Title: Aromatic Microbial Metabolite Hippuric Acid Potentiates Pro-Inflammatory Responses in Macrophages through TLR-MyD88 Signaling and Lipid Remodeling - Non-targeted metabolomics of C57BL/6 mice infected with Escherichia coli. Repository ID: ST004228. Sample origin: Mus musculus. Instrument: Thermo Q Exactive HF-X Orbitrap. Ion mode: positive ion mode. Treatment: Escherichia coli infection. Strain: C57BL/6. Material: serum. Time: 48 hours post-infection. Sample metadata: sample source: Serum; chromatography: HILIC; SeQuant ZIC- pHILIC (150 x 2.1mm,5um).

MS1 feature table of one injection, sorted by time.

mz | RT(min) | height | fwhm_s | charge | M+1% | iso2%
169.2575 | 5.43 | 2.6e6 | 12 | - | - | -
68.1297 | 5.43 | 1.4e6 | 26 | - | - | -
331.1658 | 5.43 | 1.4e6 | 20 | 1 | 20 | -
160.2011 | 5.43 | 7.5e5 | 16 | - | - | -
298.1151 | 5.43 | 7.4e5 | 20 | - | - | -
114.0730 | 5.43 | 6.0e5 | 8 | - | - | -
121.0652 | 5.43 | 4.6e5 | 21 | - | - | -
140.0798 | 5.43 | 3.8e5 | 27 | - | - | -
160.0973 | 5.43 | 3.0e5 | 35 | - | - | -
414.2460 | 5.43 | 2.9e5 | 15 | - | - | -
77.0385 | 5.43 | 2.8e5 | 13 | - | - | -
152.1080 | 5.43 | 2.8e5 | 21 | - | - | -
112.0509 | 5.45 | 3.3e6 | 6 | - | - | -
66.1157 | 5.45 | 1.1e6 | 26 | - | - | -
84.1262 | 5.45 | 1.1e6 | 22 | - | - | -
276.1812 | 5.45 | 7.1e5 | 32 | - | - | -
341.1931 | 5.45 | 4.6e5 | 18 | - | - | -
86.1295 | 5.45 | 4.4e5 | 22 | - | - | -
87.1367 | 5.45 | 2.9e5 | 27 | - | - | -
111.0815 | 5.47 | 1.7e6 | 24 | - | - | -
124.0857 | 5.47 | 3.0e5 | 12 | - | - | -
155.0707 | 5.47 | 2.8e5 | 44 | - | - | -
91.0546 | 5.48 | 2.4e6 | 12 | - | - | -
84.0447 | 5.48 | 1.1e6 | 66 | - | - | -
166.0700 | 5.48 | 8.9e5 | 9 | - | - | -
168.0694 | 5.48 | 3.9e5 | 21 | - | - | -
166.0775 | 5.50 | 4.3e5 | 21 | - | - | -
105.0702 | 5.50 | 3.1e5 | 9 | - | - | -
63.0442 | 5.50 | 2.9e5 | 8 | - | - | -
137.0813 | 5.52 | 4.6e5 | 30 | - | - | -
212.1016 | 5.54 | 5.1e5 | 16 | - | - | -
114.0917 | 5.56 | 5.6e6 | 11 | - | - | -
88.0760 | 5.56 | 4.2e6 | 16 | - | - | -
166.0913 | 5.56 | 2.1e6 | 10 | - | - | -
354.1665 | 5.56 | 6.3e5 | 20 | - | - | -
74.0967 | 5.56 | 4.6e5 | 245 | - | - | -
155.0456 | 5.56 | 4.1e5 | 37 | - | - | -
169.0849 | 5.56 | 3.4e5 | 20 | - | - | -
141.1139 | 5.58 | 6.3e6 | 24 | 1 | 8 | -
171.0770 | 5.58 | 3.7e5 | 28 | - | - | -
111.0557 | 5.58 | 3.6e5 | 26 | - | - | -
205.1269 | 5.60 | 3.7e6 | 5 | - | - | -
186.1130 | 5.60 | 3.6e5 | 23 | - | - | -
198.0879 | 5.62 | 2.7e6 | 43 | - | - | -
148.0609 | 5.62 | 6.6e5 | 11 | - | - | -
212.0900 | 5.64 | 4.7e5 | 12 | - | - | -
85.0287 | 5.65 | 1.5e6 | 6 | - | - | -
172.0973 | 5.65 | 6.1e5 | 48 | - | - | -
146.9808 | 5.65 | 4.6e5 | 53 | - | - | -
113.0479 | 5.65 | 2.8e5 | 9 | - | - | -
184.0644 | 5.65 | 2.7e5 | 19 | - | - | -
168.1235 | 5.67 | 6.0e6 | 10 | - | - | -
110.0717 | 5.67 | 3.8e5 | 27 | - | - | -
64.0161 | 5.67 | 3.0e5 | 34 | - | - | -
84.0811 | 5.67 | 2.8e5 | 17 | - | - | -
228.0985 | 5.69 | 4.5e6 | 18 | 1 | 10 | -
292.1509 | 5.69 | 4.5e5 | 27 | - | - | -
95.0607 | 5.69 | 3.6e5 | 51 | - | - | -
199.0913 | 5.69 | 3.3e5 | 17 | - | - | -
101.0713 | 5.73 | 2.9e5 | 18 | - | - | -
113.0542 | 5.75 | 9.1e5 | 18 | - | - | -
211.0696 | 5.75 | 4.6e5 | 29 | - | - | -
173.0813 | 5.77 | 1.0e6 | 45 | - | - | -
199.1699 | 5.77 | 6.7e5 | 64 | - | - | -
148.0608 | 5.77 | 6.0e5 | 14 | - | - | -
75.0556 | 5.77 | 3.5e5 | 36 | - | - | -
242.1585 | 5.77 | 3.3e5 | 48 | - | - | -
257.1501 | 5.77 | 3.0e5 | 45 | - | - | -
111.0669 | 5.79 | 5.2e5 | 24 | - | - | -
85.0763 | 5.79 | 2.9e5 | 46 | - | - | -
111.1172 | 5.80 | 5.4e5 | 124 | - | - | -
228.1964 | 5.80 | 4.4e5 | 47 | - | - | -
117.7143 | 5.80 | 3.9e5 | 6 | - | - | -
142.0868 | 5.80 | 3.5e5 | 9 | - | - | -
139.0507 | 5.80 | 3.4e5 | 12 | - | - | -
61.0412 | 5.80 | 3.2e5 | 7 | - | - | -
222.1130 | 5.80 | 3.0e5 | 20 | - | - | -
258.1091 | 5.82 | 6.5e5 | 18 | - | - | -
216.0985 | 5.84 | 7.4e5 | 15 | - | - | -
199.1573 | 5.84 | 4.6e5 | 14 | - | - | -
263.1689 | 5.84 | 4.4e5 | 16 | - | - | -
420.3197 | 5.84 | 3.8e5 | 51 | - | - | -
202.1079 | 5.84 | 3.0e5 | 11 | - | - | -
85.0287 | 5.86 | 5.6e6 | 9 | - | - | -
220.1185 | 5.86 | 2.2e6 | 45 | - | - | -
256.1662 | 5.86 | 3.5e5 | 20 | - | - | -
126.0665 | 5.88 | 9.0e5 | 23 | - | - | -
118.1020 | 5.88 | 6.8e5 | 8 | - | - | -
117.7143 | 5.88 | 5.9e5 | 7 | - | - | -
174.1130 | 5.88 | 5.2e5 | 19 | - | - | -
329.0058 | 5.88 | 5.0e5 | 41 | - | - | -
107.0706 | 5.88 | 5.0e5 | 7 | - | - | -
155.1071 | 5.88 | 4.7e5 | 57 | - | - | -
344.2286 | 5.88 | 4.5e5 | 188 | - | - | -
213.0950 | 5.88 | 4.4e5 | 45 | - | - | -
262.1655 | 5.90 | 3.4e6 | 24 | - | - | -
219.0981 | 5.90 | 5.6e5 | 47 | - | - | -
172.0609 | 5.92 | 6.6e5 | 46 | - | - | -
118.0659 | 5.92 | 6.0e5 | 42 | - | - | -
218.1109 | 5.92 | 3.8e5 | 12 | - | - | -
118.0759 | 5.94 | 3.2e6 | 9 | - | - | -
233.1138 | 5.94 | 6.4e5 | 51 | - | - | -
118.0968 | 5.95 | 4.7e6 | 4 | - | - | -
204.1466 | 5.95 | 1.9e6 | 4 | - | - | -
132.0982 | 5.95 | 1.5e6 | 8 | - | - | -
300.2024 | 5.95 | 6.9e5 | 137 | - | - | -
326.3788 | 5.95 | 6.4e5 | 33 | - | - | -
280.1629 | 5.95 | 5.7e5 | 224 | - | - | -
161.0966 | 5.95 | 3.5e5 | 14 | - | - | -
158.0816 | 5.95 | 3.3e5 | 42 | - | - | -
74.0603 | 5.95 | 2.8e5 | 36 | - | - | -
204.1161 | 5.97 | 2.9e6 | 8 | - | - | -
118.0936 | 5.97 | 2.6e6 | 17 | - | - | -
202.2118 | 5.99 | 2.6e6 | 17 | - | - | -
112.0509 | 5.99 | 2.4e6 | 19 | - | - | -
144.1023 | 5.99 | 2.1e6 | 25 | - | - | -
320.1822 | 5.99 | 7.2e5 | 17 | - | - | -
193.1341 | 5.99 | 6.6e5 | 77 | - | - | -
116.0711 | 5.99 | 5.0e5 | 44 | - | - | -
115.0951 | 5.99 | 4.1e5 | 46 | - | - | -
58.0653 | 6.01 | 2.8e6 | 21 | - | - | -
59.0725 | 6.03 | 4.8e5 | 20 | - | - | -
235.1658 | 6.05 | 5.1e6 | 13 | 1 | 13 | -
118.0803 | 6.05 | 2.8e6 | 9 | - | - | -
204.1309 | 6.05 | 2.8e6 | 13 | - | - | -
118.0944 | 6.05 | 2.3e6 | 12 | - | - | -
241.1552 | 6.05 | 1.9e6 | 109 | - | - | -
204.1395 | 6.05 | 9.4e5 | 19 | - | - | -
150.0271 | 6.05 | 8.9e5 | 64 | - | - | -
51.0305 | 6.07 | 6.8e6 | 17 | - | - | -
118.0764 | 6.07 | 4.4e6 | 11 | - | - | -
118.0818 | 6.07 | 3.2e6 | 8 | - | - | -
145.0500 | 6.07 | 2.1e6 | 20 | - | - | -
204.1001 | 6.07 | 2.0e6 | 15 | - | - | -
321.2027 | 6.07 | 1.6e6 | 11 | - | - | -
118.0980 | 6.07 | 1.6e6 | 7 | - | - | -
204.1062 | 6.07 | 1.2e6 | 25 | - | - | -
118.4607 | 6.07 | 1.0e6 | 7 | - | - | -
117.7143 | 6.07 | 9.4e5 | 7 | - | - | -
51.2810 | 6.07 | 8.3e5 | 18 | - | - | -
59.0731 | 6.07 | 7.9e5 | 18 | - | - | -
51.2813 | 6.07 | 6.5e5 | 17 | - | - | -
132.0914 | 6.07 | 6.2e5 | 34 | - | - | -
132.1106 | 6.07 | 5.4e5 | 13 | - | - | -
193.1554 | 6.07 | 5.3e5 | 11 | - | - | -
288.1923 | 6.07 | 4.6e5 | 15 | - | - | -
259.1043 | 6.07 | 3.8e5 | 11 | - | - | -
204.1098 | 6.09 | 1.1e6 | 11 | - | - | -
204.1363 | 6.09 | 1.0e6 | 18 | - | - | -
58.0646 | 6.09 | 9.4e5 | 16 | - | - | -
132.0897 | 6.09 | 9.1e5 | 9 | - | - | -
327.0087 | 6.09 | 5.7e5 | 74 | - | - | -
263.1971 | 6.09 | 5.3e5 | 15 | - | - | -
102.0915 | 6.09 | 4.9e5 | 24 | - | - | -
203.2780 | 6.09 | 4.7e5 | 18 | - | - | -
206.1278 | 6.10 | 5.7e6 | 19 | 1 | 12 | -
212.0896 | 6.10 | 1.1e6 | 6 | - | - | -
76.8728 | 6.10 | 3.3e5 | 8 | - | - | -
204.1292 | 6.12 | 6.3e6 | 19 | - | - | -
173.1290 | 6.12 | 9.1e5 | 29 | - | - | -
59.0733 | 6.12 | 6.7e5 | 13 | - | - | -
102.0553 | 6.12 | 6.3e5 | 21 | - | - | -
111.0669 | 6.12 | 5.3e5 | 63 | - | - | -
180.1600 | 6.12 | 4.0e5 | 10 | - | - | -
51.0305 | 6.14 | 5.8e6 | 12 | - | - | -
204.1471 | 6.14 | 1.8e6 | 17 | - | - | -
210.0800 | 6.14 | 5.1e5 | 37 | - | - | -
111.0557 | 6.14 | 4.6e5 | 51 | - | - | -
326.3787 | 6.14 | 4.1e5 | 17 | - | - | -
257.1501 | 6.14 | 3.5e5 | 13 | - | - | -
370.2343 | 6.16 | 1.7e6 | 37 | - | - | -
132.1146 | 6.16 | 9.4e5 | 15 | - | - | -
133.0863 | 6.16 | 5.9e5 | 13 | - | - | -
143.0820 | 6.16 | 4.6e5 | 8 | - | - | -
162.0765 | 6.18 | 1.4e6 | 23 | - | - | -
204.1013 | 6.18 | 8.5e5 | 7 | - | - | -
84.0811 | 6.18 | 6.1e5 | 34 | - | - | -
132.0898 | 6.22 | 8.5e5 | 18 | - | - | -
195.0845 | 6.22 | 3.0e5 | 27 | - | - | -
190.1079 | 6.24 | 5.5e6 | 88 | - | - | -
130.0867 | 6.24 | 2.8e6 | 27 | - | - | -
115.0951 | 6.24 | 4.2e5 | 16 | - | - | -
383.2182 | 6.24 | 3.6e5 | 33 | - | - | -
280.2641 | 6.24 | 3.4e5 | 32 | - | - | -
141.1139 | 6.25 | 6.7e6 | 42 | - | - | -
202.1193 | 6.25 | 4.3e6 | 10 | - | - | -
118.0982 | 6.25 | 1.1e6 | 34 | - | - | -
186.1130 | 6.25 | 6.4e5 | 21 | - | - | -
283.1756 | 6.25 | 4.2e5 | 23 | - | - | -
212.1201 | 6.25 | 3.8e5 | 18 | - | - | -
161.0966 | 6.25 | 3.8e5 | 8 | - | - | -
147.0808 | 6.25 | 3.4e5 | 30 | - | - | -
267.1724 | 6.25 | 2.8e5 | 27 | - | - | -
144.9826 | 6.27 | 1.0e6 | 87 | - | - | -
262.1445 | 6.27 | 2.8e5 | 10 | - | - | -
445.1208 | 6.27 | 2.8e5 | 23 | - | - | -
114.0917 | 6.29 | 5.3e6 | 5 | - | - | -
137.0462 | 6.29 | 2.4e6 | 16 | - | - | -
129.0662 | 6.29 | 2.1e6 | 32 | - | - | -
117.0914 | 6.29 | 4.4e5 | 25 | - | - | -
269.0886 | 6.29 | 4.3e5 | 16 | - | - | -
148.0608 | 6.29 | 4.2e5 | 16 | - | - | -
75.0556 | 6.29 | 3.4e5 | 18 | - | - | -
147.0769 | 6.31 | 3.2e6 | 48 | - | - | -
173.0814 | 6.31 | 9.1e5 | 81 | - | - | -
212.1051 | 6.31 | 4.1e5 | 32 | - | - | -
246.1342 | 6.31 | 3.2e5 | 24 | - | - | -
310.1767 | 6.31 | 3.1e5 | 18 | - | - | -
82.0654 | 6.31 | 3.0e5 | 17 | - | - | -
202.1192 | 6.33 | 5.0e6 | 9 | 1 | 10 | -
195.1233 | 6.33 | 4.8e6 | 23 | - | - | -
651.8631 | 6.33 | 1.2e6 | 20 | 2 | 71 | -
86.0982 | 6.33 | 4.3e5 | 11 | - | - | -
209.0926 | 6.35 | 4.7e6 | 6 | - | - | -
218.1393 | 6.35 | 2.8e6 | 17 | - | - | -
132.1052 | 6.35 | 2.1e6 | 16 | - | - | -
132.1069 | 6.35 | 6.8e5 | 20 | - | - | -
139.1230 | 6.35 | 4.6e5 | 11 | - | - | -
125.1077 | 6.35 | 3.3e5 | 66 | - | - | -
278.1716 | 6.35 | 3.0e5 | 16 | - | - | -
344.1939 | 6.35 | 2.9e5 | 18 | - | - | -
332.3319 | 6.35 | 2.7e5 | 8 | - | - | -
212.0854 | 6.37 | 4.2e5 | 8 | - | - | -
91.1072 | 6.37 | 4.1e5 | 14 | - | - | -
286.1056 | 6.37 | 3.7e5 | 21 | - | - | -
350.2074 | 6.37 | 3.6e5 | 25 | - | - | -
87.0938 | 6.37 | 3.1e5 | 15 | - | - | -
399.2513 | 6.37 | 2.8e5 | 21 | - | - | -
69.0702 | 6.39 | 1.0e6 | 16 | - | - | -
192.0660 | 6.39 | 9.7e5 | 16 | - | - | -
199.0640 | 6.39 | 5.6e5 | 16 | - | - | -
434.9109 | 6.39 | 5.3e5 | 12 | - | - | -
209.0927 | 6.40 | 6.4e6 | 10 | 1 | 9 | -
343.1904 | 6.40 | 1.5e6 | 29 | - | - | -
133.0992 | 6.40 | 9.9e5 | 6 | - | - | -
94.0654 | 6.40 | 7.0e5 | 18 | - | - | -
134.1090 | 6.40 | 5.8e5 | 28 | - | - | -
146.0604 | 6.40 | 3.4e5 | 16 | - | - | -
133.0321 | 6.42 | 3.8e6 | 5 | - | - | -
138.1161 | 6.42 | 1.8e6 | 34 | - | - | -
239.1066 | 6.42 | 5.2e5 | 37 | - | - | -
146.9808 | 6.42 | 4.8e5 | 28 | - | - | -
119.0927 | 6.42 | 3.8e5 | 8 | - | - | -
138.1224 | 6.42 | 3.5e5 | 19 | - | - | -
97.0652 | 6.42 | 2.8e5 | 27 | - | - | -
132.0994 | 6.44 | 2.5e6 | 15 | - | - | -
204.1193 | 6.44 | 8.1e5 | 12 | - | - | -
136.0761 | 6.44 | 6.2e5 | 17 | - | - | -
80.0497 | 6.44 | 6.2e5 | 17 | - | - | -
86.0983 | 6.44 | 4.1e5 | 9 | - | - | -
115.0758 | 6.44 | 4.0e5 | 18 | - | - | -
377.2515 | 6.44 | 3.5e5 | 18 | - | - | -
147.0557 | 6.44 | 3.4e5 | 50 | - | - | -
160.0973 | 6.44 | 2.9e5 | 32 | - | - | -
132.1149 | 6.46 | 8.7e5 | 7 | - | - | -
212.1203 | 6.46 | 4.6e5 | 26 | - | - | -
171.1496 | 6.46 | 2.9e5 | 62 | - | - | -
152.0545 | 6.48 | 3.3e6 | 5 | - | - | -
193.1341 | 6.48 | 6.9e5 | 51 | - | - | -
536.1664 | 6.48 | 3.7e5 | 20 | - | - | -
342.2030 | 6.48 | 3.6e5 | 29 | - | - | -
212.1220 | 6.48 | 3.4e5 | 12 | - | - | -
212.1149 | 6.48 | 3.0e5 | 15 | - | - | -
101.0713 | 6.48 | 2.8e5 | 28 | - | - | -
242.1585 | 6.48 | 2.8e5 | 44 | - | - | -
122.0815 | 6.50 | 3.9e6 | 64 | - | - | -
217.1076 | 6.50 | 3.0e6 | 195 | - | - | -
86.0603 | 6.50 | 1.5e6 | 88 | - | - | -
132.1142 | 6.50 | 4.9e5 | 15 | - | - | -
166.1443 | 6.50 | 4.7e5 | 43 | - | - | -
62.0365 | 6.50 | 3.6e5 | 18 | - | - | -
353.1927 | 6.50 | 3.2e5 | 11 | - | - | -
62.0370 | 6.50 | 3.2e5 | 20 | - | - | -
212.0788 | 6.50 | 3.1e5 | 14 | - | - | -
59.0608 | 6.52 | 2.2e6 | 65 | - | - | -
196.0809 | 6.52 | 8.2e5 | 72 | - | - | -
176.1286 | 6.52 | 7.2e5 | 16 | - | - | -
127.1234 | 6.52 | 5.9e5 | 17 | - | - | -
250.0516 | 6.52 | 5.4e5 | 47 | - | - | -
118.0977 | 6.52 | 3.2e5 | 18 | - | - | -
138.0554 | 6.54 | 5.8e6 | 7 | - | - | -
104.0532 | 6.54 | 5.0e6 | 7 | - | - | -
182.1028 | 6.54 | 1.6e6 | 15 | - | - | -
213.1239 | 6.54 | 1.4e6 | 45 | - | - | -
187.0582 | 6.54 | 3.0e5 | 18 | - | - | -
117.1390 | 6.56 | 4.3e5 | 12 | - | - | -
296.1709 | 6.56 | 2.9e5 | 11 | - | - | -
100.0509 | 6.57 | 3.2e5 | 12 | - | - | -
195.0884 | 6.59 | 1.2e6 | 88 | - | - | -
313.1763 | 6.59 | 6.1e5 | 61 | - | - | -
162.1129 | 6.59 | 4.3e5 | 15 | - | - | -
129.1050 | 6.59 | 3.4e5 | 15 | - | - | -
201.0875 | 6.59 | 3.4e5 | 17 | - | - | -
88.0760 | 6.61 | 3.8e6 | 37 | - | - | -
61.0110 | 6.61 | 5.1e5 | 8 | - | - | -
150.0435 | 6.61 | 4.5e5 | 18 | - | - | -
150.0693 | 6.61 | 3.9e5 | 15 | - | - | -
159.0770 | 6.61 | 3.7e5 | 9 | - | - | -
212.1128 | 6.61 | 3.2e5 | 63 | - | - | -
173.1654 | 6.61 | 3.0e5 | 11 | - | - | -
212.1080 | 6.61 | 2.7e5 | 26 | - | - | -
102.0553 | 6.63 | 1.7e6 | 10 | - | - | -
220.1185 | 6.63 | 5.7e5 | 10 | - | - | -
156.0686 | 6.63 | 5.5e5 | 7 | - | - | -
218.1141 | 6.63 | 4.7e5 | 23 | - | - | -
143.1071 | 6.63 | 4.0e5 | 20 | - | - | -
286.1152 | 6.63 | 2.9e5 | 17 | - | - | -
151.0969 | 6.65 | 6.0e6 | 18 | - | - | -
318.1917 | 6.65 | 3.2e6 | 10 | 1 | 16 | -
151.0583 | 6.65 | 1.5e6 | 18 | - | - | -
157.0613 | 6.65 | 8.5e5 | 48 | - | - | -
156.0756 | 6.65 | 5.0e5 | 17 | - | - | -
496.3408 | 6.65 | 4.7e5 | 6 | - | - | -
130.0615 | 6.65 | 4.5e5 | 14 | - | - | -
520.3411 | 6.65 | 3.7e5 | 7 | - | - | -
524.3719 | 6.65 | 3.3e5 | 8 | - | - | -
235.0810 | 6.65 | 3.1e5 | 56 | - | - | -
60.0569 | 6.65 | 2.9e5 | 15 | - | - | -
239.1396 | 6.67 | 5.8e6 | 129 | - | - | -
195.1233 | 6.67 | 4.3e6 | 16 | - | - | -
224.1134 | 6.67 | 1.2e6 | 15 | 1 | 12 | -
87.0266 | 6.67 | 1.1e6 | 17 | - | - | -
361.1467 | 6.67 | 9.9e5 | 17 | 1 | 19 | 16
659.3373 | 6.67 | 7.0e5 | 9 | 1 | 43 | -
56.0499 | 6.67 | 6.8e5 | 16 | - | - | -
371.1490 | 6.67 | 3.9e5 | 11 | - | - | -
140.0448 | 6.67 | 3.5e5 | 15 | - | - | -
91.0400 | 6.67 | 3.4e5 | 16 | - | - | -
155.0756 | 6.69 | 4.1e5 | 19 | - | - | -
388.1908 | 6.69 | 3.9e5 | 16 | - | - | -
367.1607 | 6.69 | 3.5e5 | 16 | - | - | -
139.0506 | 6.71 | 4.4e6 | 17 | - | - | -
151.0559 | 6.71 | 6.3e5 | 18 | - | - | -
150.0736 | 6.71 | 5.0e5 | 12 | - | - | -
106.0490 | 6.71 | 3.7e5 | 17 | - | - | -
155.0692 | 6.72 | 2.8e6 | 18 | - | - | -
109.0637 | 6.72 | 2.8e6 | 11 | - | - | -
316.1761 | 6.72 | 2.6e6 | 9 | 1 | 15 | -
83.0606 | 6.72 | 1.2e6 | 56 | - | - | -
134.0604 | 6.72 | 5.6e5 | 26 | - | - | -
157.0720 | 6.72 | 5.3e5 | 17 | - | - | -
156.0690 | 6.72 | 4.5e5 | 11 | - | - | -
105.0566 | 6.72 | 4.2e5 | 20 | - | - | -
152.0654 | 6.72 | 2.9e5 | 9 | - | - | -
204.0873 | 6.74 | 2.4e6 | 43 | - | - | -
186.0767 | 6.74 | 8.4e5 | 44 | 1 | 18 | -
58.0655 | 6.74 | 8.3e5 | 6 | - | - | -
144.0660 | 6.74 | 7.0e5 | 54 | - | - | -
107.0658 | 6.74 | 6.1e5 | 17 | - | - | -
423.1837 | 6.74 | 5.1e5 | 27 | - | - | -
213.1013 | 6.74 | 4.3e5 | 7 | - | - | -
150.0476 | 6.74 | 3.5e5 | 8 | - | - | -
150.0726 | 6.74 | 3.1e5 | 12 | - | - | -
365.2078 | 6.74 | 3.0e5 | 51 | - | - | -
234.0776 | 6.76 | 3.2e6 | 127 | - | - | -
222.0978 | 6.76 | 1.4e6 | 41 | 1 | 10 | -
315.1590 | 6.76 | 1.4e6 | 52 | 1 | 14 | -
139.0506 | 6.78 | 5.3e6 | 11 | - | - | -
119.0165 | 6.78 | 2.2e6 | 24 | 1 | 6 | -
105.0008 | 6.78 | 3.0e5 | 19 | - | - | -
114.0917 | 6.80 | 5.4e6 | 34 | - | - | -
212.0897 | 6.80 | 1.4e6 | 29 | - | - | -
104.0688 | 6.80 | 1.4e6 | 8 | - | - | -
136.0431 | 6.80 | 1.2e6 | 21 | - | - | -
156.0687 | 6.80 | 4.7e5 | 6 | - | - | -
135.1020 | 6.82 | 6.0e6 | 11 | - | - | -
240.1429 | 6.82 | 8.8e5 | 74 | - | - | -
244.0798 | 6.82 | 3.6e5 | 25 | - | - | -
209.1905 | 6.82 | 3.1e5 | 21 | - | - | -
188.1286 | 6.84 | 2.3e6 | 14 | 1 | 11 | -
201.0529 | 6.84 | 3.3e5 | 20 | - | - | -
140.0540 | 6.84 | 3.0e5 | 15 | - | - | -
126.0553 | 6.86 | 5.5e5 | 38 | - | - | -
362.2179 | 6.86 | 3.2e5 | 9 | - | - | -
487.1793 | 6.88 | 6.6e6 | 9 | 1 | 19 | 3
151.0969 | 6.88 | 4.9e6 | 15 | - | - | -
266.0753 | 6.88 | 1.0e6 | 12 | - | - | -
105.0680 | 6.88 | 7.4e5 | 17 | - | - | -
73.0650 | 6.88 | 7.1e5 | 53 | - | - | -
146.0605 | 6.89 | 3.9e6 | 6 | - | - | -
455.1815 | 6.89 | 2.1e6 | 12 | 1 | 21 | -
98.9845 | 6.89 | 7.8e5 | 24 | - | - | -
228.1964 | 6.89 | 4.4e5 | 74 | - | - | -
218.1111 | 6.89 | 3.7e5 | 69 | - | - | -
445.1658 | 6.89 | 2.8e5 | 21 | - | - | -
114.0917 | 6.91 | 5.1e6 | 10 | - | - | -
173.0926 | 6.91 | 8.7e5 | 24 | - | - | -
348.0672 | 6.91 | 7.4e5 | 15 | - | - | -
95.0859 | 6.91 | 4.0e5 | 83 | - | - | -
245.0905 | 6.91 | 3.8e5 | 15 | - | - | -
61.0229 | 6.91 | 2.9e5 | 14 | - | - | -
135.1019 | 6.93 | 6.1e6 | 37 | - | - | -
172.1336 | 6.93 | 2.4e6 | 162 | - | - | -
58.0655 | 6.93 | 2.1e6 | 15 | - | - | -
104.0623 | 6.93 | 7.7e5 | 7 | - | - | -
360.2023 | 6.93 | 7.6e5 | 9 | - | - | -
113.0479 | 6.93 | 5.4e5 | 12 | - | - | -
104.0797 | 6.93 | 5.3e5 | 15 | - | - | -
117.0574 | 6.93 | 4.1e5 | 9 | - | - | -
61.0224 | 6.93 | 4.1e5 | 14 | - | - | -
